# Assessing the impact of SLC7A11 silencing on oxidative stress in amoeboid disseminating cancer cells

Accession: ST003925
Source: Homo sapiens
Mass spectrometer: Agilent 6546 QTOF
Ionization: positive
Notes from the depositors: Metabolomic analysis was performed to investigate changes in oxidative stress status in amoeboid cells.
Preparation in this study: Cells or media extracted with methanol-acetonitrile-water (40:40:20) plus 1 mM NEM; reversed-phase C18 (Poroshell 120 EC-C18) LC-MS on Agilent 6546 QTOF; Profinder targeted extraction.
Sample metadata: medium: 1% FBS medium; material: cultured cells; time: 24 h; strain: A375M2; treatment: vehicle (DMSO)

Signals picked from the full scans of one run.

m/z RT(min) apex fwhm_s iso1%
172.073 12.03 1.3e4 4 -
329.077 12.03 1.0e4 4 -
505.038 12.03 9.4e3 5 -
263.135 12.03 9.4e3 4 -
107.047 12.03 9.3e3 5 -
105.043 12.03 7.2e3 4 -
372.147 12.04 1.5e4 4 -
574.277 12.04 1.1e4 4 -
331.203 12.18 9.3e3 13 -
328.327 12.21 1.0e4 5 -
1463.324 12.36 1.6e4 9 -
1280.541 12.36 1.4e4 9 88
1282.669 12.36 1.2e4 5 -
1302.517 12.36 9.4e3 10 -
1466.459 12.36 9.3e3 5 -
1459.739 12.36 9.2e3 6 135
1485.442 12.36 8.2e3 11 -
1307.650 12.36 6.5e3 5 -
1465.734 12.36 6.0e3 8 -
929.482 12.38 3.2e4 8 -
1278.284 12.38 3.0e4 9 -
1024.728 12.38 2.9e4 8 -
929.394 12.38 2.9e4 6 -
931.573 12.38 2.7e4 7 -
1022.827 12.38 2.5e4 9 -
1024.527 12.38 2.4e4 7 71
1138.250 12.38 2.4e4 7 -
229.137 12.38 2.2e4 6 -
931.661 12.38 2.1e4 8 -
1280.524 12.38 2.0e4 9 -
1280.656 12.38 2.0e4 7 -
1022.127 12.38 2.0e4 7 40
1277.399 12.38 1.7e4 10 121
1300.027 12.38 1.6e4 7 -
1299.657 12.38 1.5e4 8 81
1140.253 12.38 1.5e4 7 110
318.137 12.38 1.5e4 5 -
1299.776 12.38 1.5e4 8 -
1026.721 12.38 1.4e4 8 -
1277.424 12.38 1.4e4 9 -
933.027 12.38 1.4e4 6 -
933.576 12.38 1.3e4 7 -
931.941 12.38 1.3e4 5 70
852.109 12.38 1.3e4 5 98
1026.124 12.38 1.3e4 10 100
1040.226 12.38 1.3e4 7 -
930.123 12.38 1.2e4 8 -
1026.414 12.38 1.2e4 10 130
854.023 12.38 1.2e4 6 -
1463.598 12.38 1.2e4 9 -
1280.289 12.38 1.2e4 8 128
1155.248 12.38 1.1e4 9 119
1155.469 12.38 1.1e4 11 105
1299.911 12.38 1.1e4 14 -
933.481 12.38 1.1e4 7 -
1485.463 12.38 1.1e4 13 -
1485.312 12.38 1.1e4 11 -
933.201 12.38 1.1e4 7 -
1304.505 12.38 1.1e4 5 -
933.659 12.38 1.1e4 8 -
1024.322 12.38 1.1e4 8 -
1282.791 12.38 1.1e4 10 -
1304.647 12.38 9.9e3 7 80
1277.283 12.38 9.5e3 9 -
854.360 12.38 8.9e3 5 -
853.945 12.38 8.8e3 5 -
1142.574 12.38 8.7e3 7 -
1142.798 12.38 8.6e3 12 -
1159.684 12.38 8.5e3 8 107
1283.164 12.38 8.4e3 12 -
1302.401 12.38 8.2e3 4 108
1485.183 12.38 8.2e3 15 -
1302.655 12.38 8.0e3 6 -
1143.137 12.38 8.0e3 8 -
1140.043 12.38 7.9e3 7 -
1162.344 12.38 7.9e3 9 -
1029.130 12.38 7.9e3 6 -
1158.242 12.38 7.8e3 7 -
932.118 12.38 7.2e3 7 -
1043.919 12.38 7.1e3 4 -
1022.230 12.39 3.3e4 8 114
929.847 12.39 3.2e4 7 -
1024.628 12.39 2.9e4 8 -
1460.178 12.39 2.9e4 7 -
1277.533 12.39 2.8e4 9 184
1460.468 12.39 2.4e4 8 -
1022.931 12.39 2.3e4 7 -
1138.585 12.39 2.3e4 8 -
1135.585 12.39 2.2e4 7 318
1460.036 12.39 2.1e4 8 39
931.755 12.39 1.9e4 8 -
1460.612 12.39 1.9e4 8 -
1460.204 12.39 1.8e4 8 -
852.276 12.39 1.8e4 7 -
1024.427 12.39 1.8e4 7 136
931.483 12.39 1.8e4 6 -
1460.335 12.39 1.8e4 9 -
929.937 12.39 1.7e4 7 -
852.198 12.39 1.7e4 7 -
1280.774 12.39 1.7e4 7 -
1299.893 12.39 1.6e4 9 -
1136.496 12.39 1.6e4 5 -
931.844 12.39 1.6e4 9 -
1460.735 12.39 1.5e4 8 -
1138.137 12.39 1.5e4 6 167
1138.805 12.39 1.5e4 8 -
1459.896 12.39 1.5e4 9 98
1282.651 12.39 1.4e4 7 83
929.302 12.39 1.4e4 9 -
1026.226 12.39 1.4e4 9 95
1155.361 12.39 1.3e4 11 113
1138.921 12.39 1.3e4 9 -
1026.430 12.39 1.3e4 9 121
933.383 12.39 1.3e4 7 -
1140.236 12.39 1.3e4 9 130
931.388 12.39 1.3e4 10 -
1025.133 12.39 1.2e4 6 -
1282.770 12.39 1.2e4 12 97
933.299 12.39 1.1e4 8 -
1140.026 12.39 1.1e4 7 109
854.109 12.39 1.1e4 6 -
1040.023 12.39 1.1e4 9 -
1282.523 12.39 1.1e4 8 120
1140.142 12.39 1.1e4 8 113
1282.537 12.39 1.1e4 13 122
1282.387 12.39 1.1e4 14 114
1026.028 12.39 1.1e4 5 137
1299.527 12.39 1.1e4 7 88
1026.513 12.39 1.0e4 10 -
1463.745 12.39 1.0e4 7 -
1042.223 12.39 1.0e4 6 -
1282.406 12.39 1.0e4 6 121
1138.031 12.39 1.0e4 6 252
1466.036 12.39 9.9e3 5 -
1466.300 12.39 9.8e3 6 -
935.292 12.39 9.7e3 5 -
1157.915 12.39 9.6e3 7 -
1040.133 12.39 9.4e3 8 -
1028.322 12.39 9.4e3 5 -
1159.792 12.39 9.3e3 6 -
1136.077 12.39 9.2e3 7 187
1143.248 12.39 9.0e3 5 -
1304.894 12.39 9.0e3 6 86
933.106 12.39 8.7e3 7 -
1466.174 12.39 8.7e3 4 -
1463.616 12.39 8.6e3 8 -
1039.922 12.39 8.6e3 5 -
933.213 12.39 8.4e3 6 -
1485.328 12.39 8.3e3 8 -
1463.888 12.39 8.0e3 8 -
1043.821 12.39 7.8e3 7 -
1307.268 12.39 7.7e3 5 94
855.518 12.39 7.4e3 6 -
1281.149 12.39 7.4e3 10 -
1028.728 12.39 7.3e3 6 -
1485.609 12.39 7.2e3 15 -
1160.470 12.39 7.2e3 5 -
1302.270 12.39 7.2e3 8 -
1280.159 12.39 7.0e3 6 105
933.838 12.39 6.7e3 5 -
1304.261 12.39 6.7e3 5 157
1160.031 12.39 6.5e3 8 -
855.603 12.39 6.5e3 6 -
1285.650 12.39 6.2e3 4 -
1024.827 12.41 2.6e4 8 -
1460.318 12.41 2.4e4 9 -
190.083 12.41 1.9e4 5 -
930.030 12.41 1.8e4 7 -
1023.031 12.41 1.4e4 9 -
1459.759 12.41 1.3e4 8 95
1026.325 12.41 1.3e4 10 110
1280.405 12.41 1.3e4 10 95
852.028 12.41 1.2e4 5 129
931.930 12.41 1.1e4 9 82
1140.129 12.41 1.1e4 6 109
933.564 12.41 1.1e4 5 -
1140.462 12.41 1.1e4 13 156
1460.889 12.41 1.1e4 7 -
1300.168 12.41 1.1e4 8 -
1304.520 12.41 1.0e4 13 66
931.290 12.41 1.0e4 5 -
854.187 12.41 9.7e3 8 -
1024.333 12.41 9.3e3 8 -
1299.794 12.41 9.2e3 10 114
1155.703 12.41 9.0e3 6 -
1028.526 12.41 8.9e3 7 -
1286.028 12.41 8.7e3 7 -
1159.577 12.41 8.4e3 7 139
1463.472 12.41 8.2e3 7 -
1285.402 12.41 8.2e3 5 -
1283.293 12.41 8.0e3 7 -
862.783 12.41 7.9e3 8 -
1465.604 12.41 7.9e3 6 -
1307.398 12.41 5.9e3 8 129
372.147 12.43 2.8e4 6 -
1034.934 12.43 2.3e4 11 -
1278.534 12.43 1.4e4 9 -
1037.330 12.43 1.4e4 13 -
1037.026 12.43 1.2e4 12 70
852.190 12.43 1.2e4 8 87
943.028 12.43 1.1e4 11 -
1293.041 12.43 9.9e3 13 -
1463.184 12.43 9.1e3 8 -
1296.401 12.43 8.0e3 16 -
1488.728 12.43 8.0e3 9 -
1315.643 12.43 7.9e3 14 -
1304.537 12.43 7.9e3 8 96
1034.638 12.43 7.7e3 8 -
1490.743 12.43 7.4e3 7 -
941.141 12.43 7.2e3 5 -
1025.235 12.43 7.1e3 6 -
1302.146 12.43 6.6e3 10 -
1491.155 12.43 6.0e3 9 -
1293.538 12.44 3.0e4 11 -
1293.789 12.44 2.0e4 11 -
940.941 12.44 2.0e4 11 -
1149.593 12.44 1.8e4 11 174
1152.365 12.44 1.3e4 12 -
1477.752 12.44 1.3e4 13 -
1150.371 12.44 1.2e4 10 -
1478.462 12.44 1.1e4 11 -
1152.159 12.44 1.1e4 9 -
1478.321 12.44 1.1e4 12 -
1149.474 12.44 1.1e4 15 253
1035.426 12.44 1.1e4 14 -
1298.160 12.44 1.1e4 10 84
1298.285 12.44 1.1e4 12 -
1039.224 12.44 9.4e3 4 -
1296.166 12.44 8.6e3 7 -
1478.348 12.44 8.3e3 6 -
1478.609 12.44 8.2e3 15 -
1036.930 12.44 8.1e3 13 154
1315.294 12.44 7.9e3 6 -
1034.630 12.44 7.9e3 16 -
1035.540 12.44 7.5e3 10 -
941.399 12.44 7.1e3 4 -
1037.630 12.44 7.1e3 8 -
1296.049 12.44 6.0e3 7 -
243.275 12.46 3.0e4 5 -
1293.417 12.46 2.5e4 10 -
1035.033 12.46 2.5e4 11 -
1149.702 12.46 2.4e4 14 -
1035.135 12.46 2.1e4 11 -
1034.833 12.46 1.7e4 14 86
941.124 12.46 1.7e4 11 -
1149.579 12.46 1.7e4 7 186
1034.734 12.46 1.7e4 15 106
1037.231 12.46 1.5e4 9 -
1477.892 12.46 1.3e4 12 -
1152.256 12.46 1.2e4 16 115
1037.143 12.46 1.2e4 11 -
1149.606 12.46 1.1e4 12 -
1293.939 12.46 1.1e4 9 -
1477.908 12.46 1.0e4 14 -
941.304 12.46 1.0e4 13 -
1152.488 12.46 1.0e4 9 -
943.121 12.46 9.6e3 10 -
942.936 12.46 9.5e3 10 -
940.754 12.46 9.1e3 11 -
1293.579 12.46 9.1e3 7 201
1154.366 12.46 8.8e3 4 -
1478.485 12.46 8.5e3 15 -
1169.470 12.46 8.5e3 13 -
1298.398 12.46 8.2e3 7 -
1152.690 12.46 7.2e3 9 -
1460.638 12.46 7.2e3 11 -
1154.687 12.46 6.9e3 8 -
1039.536 12.46 6.3e3 6 -
941.030 12.48 1.8e4 12 -
1037.125 12.48 1.6e4 11 -
1478.044 12.48 1.2e4 14 -
1152.379 12.48 1.2e4 9 -
1315.419 12.48 1.1e4 11 -
1315.528 12.48 1.1e4 10 -
1152.141 12.48 1.0e4 14 127
1037.039 12.48 9.8e3 8 85
1154.134 12.48 9.7e3 14 -
943.214 12.48 9.5e3 13 -
1296.287 12.48 9.4e3 16 -
1296.421 12.48 9.4e3 9 -
1294.053 12.48 9.1e3 11 -
1296.029 12.48 8.2e3 7 -
1299.035 12.48 8.1e3 13 -
1296.152 12.48 8.0e3 16 89
1154.810 12.48 7.6e3 11 -
943.201 12.48 7.4e3 6 -
1038.829 12.48 7.2e3 12 99
1298.416 12.48 6.8e3 8 -
1481.317 12.48 6.7e3 8 -
1153.914 12.48 6.4e3 11 109
1038.735 12.48 6.2e3 6 100
1150.033 12.49 2.3e4 13 -
1293.284 12.49 1.9e4 12 -
1293.164 12.49 1.6e4 11 141
298.316 12.49 1.4e4 5 -
1478.183 12.49 1.3e4 11 -
1149.488 12.49 1.1e4 9 253
1037.525 12.49 7.9e3 13 -
1308.913 12.49 7.6e3 7 -
1315.659 12.49 6.6e3 8 -
1035.049 12.51 1.3e4 11 -
1294.038 12.51 1.2e4 8 -
1150.358 12.51 1.0e4 6 -
942.848 12.51 8.0e3 8 -
1163.703 12.51 7.6e3 9 -
1309.166 12.51 7.5e3 25 -
1169.585 12.51 7.4e3 9 -
1309.542 12.51 6.8e3 4 -
941.213 12.53 1.2e4 13 -
1293.818 12.53 7.9e3 8 -
1298.900 12.53 7.3e3 12 -
1047.649 12.53 6.5e3 9 -
1150.053 12.54 1.1e4 9 -
1478.201 12.54 9.3e3 7 -
1047.544 12.54 8.4e3 4 -
1164.031 12.54 7.1e3 8 -
1163.591 12.54 6.7e3 12 -
1035.242 12.56 9.9e3 10 -
1163.805 12.56 7.9e3 9 -
1163.820 12.56 7.4e3 9 -
1154.015 12.56 6.5e3 10 -
1308.795 12.56 6.3e3 7 118
1163.606 12.56 5.9e3 11 -
1477.924 12.56 5.1e3 9 -
1309.055 12.58 7.4e3 20 -
1478.468 12.58 7.0e3 6 -
657.223 12.59 9.3e3 23 -
1135.823 12.59 7.8e3 7 -
1293.172 12.59 6.9e3 12 -
1293.647 12.61 8.9e3 17 -
1164.048 12.61 7.9e3 10 -
1163.928 12.61 7.3e3 15 -
1293.259 12.64 6.0e3 9 -
1293.523 12.66 7.6e3 15 -
1293.144 12.68 5.2e3 12 -
443.183 12.71 2.9e4 6 27
351.092 12.76 1.3e4 5 -
1163.692 12.76 5.2e3 15 -
328.158 12.79 1.5e4 6 -
306.175 12.79 9.3e3 5 -
1293.424 12.79 5.5e3 17 90
1293.663 12.83 6.7e3 5 -
1222.441 12.88 5.5e3 7 -
1222.319 12.89 1.1e4 7 -
1222.190 12.89 1.0e4 6 -
1222.460 12.89 9.4e3 6 -
1222.613 12.89 8.5e3 6 -
1222.029 12.89 7.8e3 7 -
1069.536 12.89 7.3e3 8 -
1222.593 12.91 9.9e3 8 -
1222.040 12.91 9.1e3 6 -
1221.898 12.91 8.8e3 4 -
1425.870 12.91 6.0e3 8 -
1222.483 12.91 5.9e3 7 -
1069.404 12.91 5.7e3 6 122
1222.174 12.93 9.3e3 12 -
1221.881 12.93 6.1e3 6 -
1222.749 12.93 5.5e3 7 -
1240.038 12.96 7.2e3 9 -
1240.184 12.98 8.2e3 9 -
390.875 13.01 6.1e3 57 -
523.171 13.04 1.8e4 8 41
327.172 13.06 6.1e3 4 -
147.078 13.08 1.3e4 4 -
313.193 13.16 1.7e4 6 -
346.254 13.16 7.7e3 4 -
389.245 13.19 1.3e4 12 -
471.299 13.23 1.2e4 5 -
301.111 13.26 7.3e3 5 -
398.126 13.26 6.2e3 6 -
372.147 13.28 1.6e4 7 -
387.147 13.28 8.3e3 4 -
313.084 13.29 1.5e4 6 -
524.239 13.31 1.2e4 6 -
116.939 13.31 8.5e3 161 -
221.186 13.33 5.9e3 9 -
338.152 13.36 3.0e4 6 22
289.117 13.39 2.0e4 6 -
158.958 13.39 1.4e4 175 -
290.114 13.39 1.0e4 6 -
118.919 13.43 2.5e4 153 -
176.969 13.43 9.0e3 143 -
409.131 13.43 8.3e3 4 -
269.132 13.44 2.9e4 7 -
190.083 13.46 1.7e4 6 -
306.177 13.46 1.5e4 6 -
633.328 13.46 1.2e4 5 -
344.132 13.46 9.0e3 5 -
315.173 13.48 6.3e3 9 -
389.090 13.51 8.8e3 8 -
524.240 13.53 1.2e4 5 -
471.299 13.54 2.9e4 5 25
335.098 13.54 5.2e3 5 -
357.083 13.56 2.7e4 6 17
160.040 13.56 1.0e4 5 -
176.068 13.56 7.8e3 6 -
387.147 13.56 7.6e3 5 -
523.118 13.58 2.7e4 6 27
235.071 13.58 1.1e4 6 -
443.183 13.58 7.4e3 5 -
